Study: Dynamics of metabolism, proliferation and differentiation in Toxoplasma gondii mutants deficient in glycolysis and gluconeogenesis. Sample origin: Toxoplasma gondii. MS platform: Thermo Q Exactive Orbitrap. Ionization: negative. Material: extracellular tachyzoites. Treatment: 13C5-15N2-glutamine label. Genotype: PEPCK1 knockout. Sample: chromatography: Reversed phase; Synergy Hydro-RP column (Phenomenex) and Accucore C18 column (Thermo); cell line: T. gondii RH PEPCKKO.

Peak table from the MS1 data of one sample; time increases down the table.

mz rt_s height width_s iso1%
328.183 990 9.5e4 4 -
315.171 990 8.1e4 2 -
184.014 990 7.8e4 3 -
142.980 990 6.7e4 2 -
215.165 990 6.8e4 3 -
377.085 990 6.6e4 11 -
412.096 990 6.4e4 2 -
280.983 991 1.1e5 11 -
572.327 991 7.8e4 3 -
888.568 991 6.6e4 3 -
787.524 991 9.9e4 6 -
152.034 991 6.1e4 2 -
695.393 992 8.8e4 3 -
229.180 992 1.0e5 10 -
425.258 992 9.1e4 5 -
407.189 992 7.7e4 6 -
797.514 992 7.6e4 6 -
227.092 992 6.8e4 2 -
439.112 992 6.8e4 6 -
255.160 992 6.2e4 2 -
315.254 992 6.1e4 3 -
219.983 992 7.0e4 6 -
641.385 992 6.8e4 3 -
646.330 992 9.2e4 3 -
257.176 993 1.8e5 6 -
194.081 993 1.3e5 5 -
765.503 993 8.9e4 2 -
330.980 993 8.0e4 3 -
619.327 993 7.9e4 2 -
111.044 993 6.5e4 13 -
822.577 993 1.0e5 9 -
448.147 993 9.2e4 3 -
338.270 993 8.8e4 4 -
396.185 993 8.5e4 3 -
830.455 993 7.4e4 2 -
727.367 993 7.3e4 3 -
177.055 993 6.9e4 2 -
219.087 993 6.7e4 6 -
451.086 994 8.4e4 9 -
658.438 994 6.1e4 5 -
657.578 994 7.5e4 2 -
834.616 994 6.5e4 6 -
856.606 994 6.2e4 5 -
158.900 994 1.0e5 6 -
151.995 995 1.0e5 2 -
216.853 995 9.2e4 2 -
142.980 995 8.3e4 1 -
800.497 995 7.2e4 7 -
381.152 995 6.7e4 4 -
409.311 995 6.4e4 5 -
127.002 995 6.4e4 2 -
157.011 995 6.4e4 4 -
145.922 995 3.4e5 10 -
371.124 995 2.7e5 51 22
117.918 995 2.3e5 40 -
118.931 995 1.4e5 6 -
354.203 995 1.2e5 3 -
474.286 995 1.1e5 3 -
419.170 995 9.2e4 2 -
486.155 995 8.4e4 4 -
220.146 995 8.0e4 6 -
366.143 995 8.0e4 12 -
296.890 995 6.9e4 3 -
130.991 995 6.5e4 2 -
454.290 995 6.4e4 5 -
174.886 995 6.4e4 2 -
387.114 995 6.4e4 4 -
184.915 995 6.4e4 4 -
173.044 995 6.2e4 2 -
258.150 995 3.0e5 14 -
370.130 995 1.4e5 7 -
306.919 995 1.0e5 2 -
197.026 995 9.1e4 4 -
404.151 995 6.6e4 2 -
449.338 995 6.5e4 5 -
345.929 995 6.1e4 2 -
361.998 995 6.9e4 2 -
595.967 995 6.4e4 6 -
113.925 996 2.5e5 43 -
334.252 996 1.0e5 2 -
788.493 996 6.1e4 3 -
128.042 996 6.2e4 4 -
456.253 997 6.8e4 9 -
922.609 997 8.4e4 2 -
817.451 997 6.2e4 4 -
863.564 998 8.8e4 2 -
658.438 998 8.6e4 2 -
756.481 998 7.3e4 2 -
185.045 998 6.7e4 3 -
233.103 998 1.1e5 2 -
618.378 998 7.7e4 3 -
128.042 999 6.2e4 2 -
360.267 999 1.4e5 4 -
649.407 999 6.7e4 5 -
212.910 999 6.6e4 8 -
112.998 999 6.2e4 3 -
396.185 999 6.8e4 5 -
451.292 1000 1.2e5 15 -
285.207 1000 6.1e4 4 -
303.233 1000 1.6e5 4 -
